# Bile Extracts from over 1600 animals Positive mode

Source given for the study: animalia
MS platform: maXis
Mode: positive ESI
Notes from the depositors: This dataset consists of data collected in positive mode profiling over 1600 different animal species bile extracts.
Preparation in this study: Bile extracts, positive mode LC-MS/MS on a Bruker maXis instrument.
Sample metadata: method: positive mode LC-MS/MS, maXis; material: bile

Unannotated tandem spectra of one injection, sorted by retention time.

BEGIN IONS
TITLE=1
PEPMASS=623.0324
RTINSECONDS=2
289.944 8
331.952 13
351.961 9
393.970 21
413.978 16
415.971 15
455.987 21
457.984 8
475.992 23
477.989 42
540.006 98
541.007 12
558.018 35
623.032 100
END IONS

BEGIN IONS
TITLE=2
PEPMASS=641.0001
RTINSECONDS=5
298.953 15
326.774 15
455.992 28
537.995 14
582.024 19
601.931 16
601.990 100
603.041 14
END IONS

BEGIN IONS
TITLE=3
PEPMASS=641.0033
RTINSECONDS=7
349.027 14
456.857 14
518.005 21
542.028 15
583.022 19
602.026 100
603.000 24
603.034 18
641.010 18
END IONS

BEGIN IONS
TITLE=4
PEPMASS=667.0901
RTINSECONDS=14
158.963 4
220.934 2
226.953 15
242.922 2
272.943 2
288.923 4
362.919 3
430.882 2
477.993 3
539.989 5
621.859 4
622.026 100
623.031 15
624.020 3
END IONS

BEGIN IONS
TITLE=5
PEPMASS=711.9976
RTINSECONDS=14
120.007 15
158.965 18
220.937 11
226.952 100
242.920 24
255.979 17
272.937 18
288.929 22
304.897 19
362.923 25
378.897 10
408.915 10
430.914 13
644.014 19
END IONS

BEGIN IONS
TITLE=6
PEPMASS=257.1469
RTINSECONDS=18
114.069 13
124.088 3
140.071 100
141.072 5
176.937 2
194.944 4
209.956 2
234.957 2
END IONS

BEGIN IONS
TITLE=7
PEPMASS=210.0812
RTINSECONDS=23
106.073 5
122.062 5
149.049 5
150.055 100
151.006 6
166.078 11
168.069 7
192.069 21
192.989 5
210.078 8
END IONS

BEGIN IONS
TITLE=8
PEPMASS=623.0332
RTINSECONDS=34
289.941 8
331.952 13
351.963 9
393.970 26
413.975 17
415.972 14
455.985 23
457.982 7
475.995 28
477.988 40
540.005 100
541.011 12
558.017 37
623.031 93
END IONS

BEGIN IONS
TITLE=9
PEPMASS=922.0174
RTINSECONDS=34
283.035 5
507.915 7
922.015 100
END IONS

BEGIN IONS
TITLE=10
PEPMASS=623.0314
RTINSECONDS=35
289.939 7
291.940 6
331.955 11
351.960 9
393.971 23
413.979 13
415.973 13
455.990 21
475.993 25
477.990 37
540.005 100
541.009 13
558.017 34
623.032 87
END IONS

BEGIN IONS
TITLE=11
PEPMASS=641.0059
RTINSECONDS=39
337.059 9
517.980 15
540.018 14
562.017 12
601.958 28
602.017 100
603.012 29
622.036 14
633.014 10
END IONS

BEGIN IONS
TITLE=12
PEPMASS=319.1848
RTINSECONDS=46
114.095 5
149.025 100
150.030 8
167.040 11
201.017 5
204.880 6
221.090 7
257.089 7
258.106 7
282.279 6
293.080 5
317.111 16
END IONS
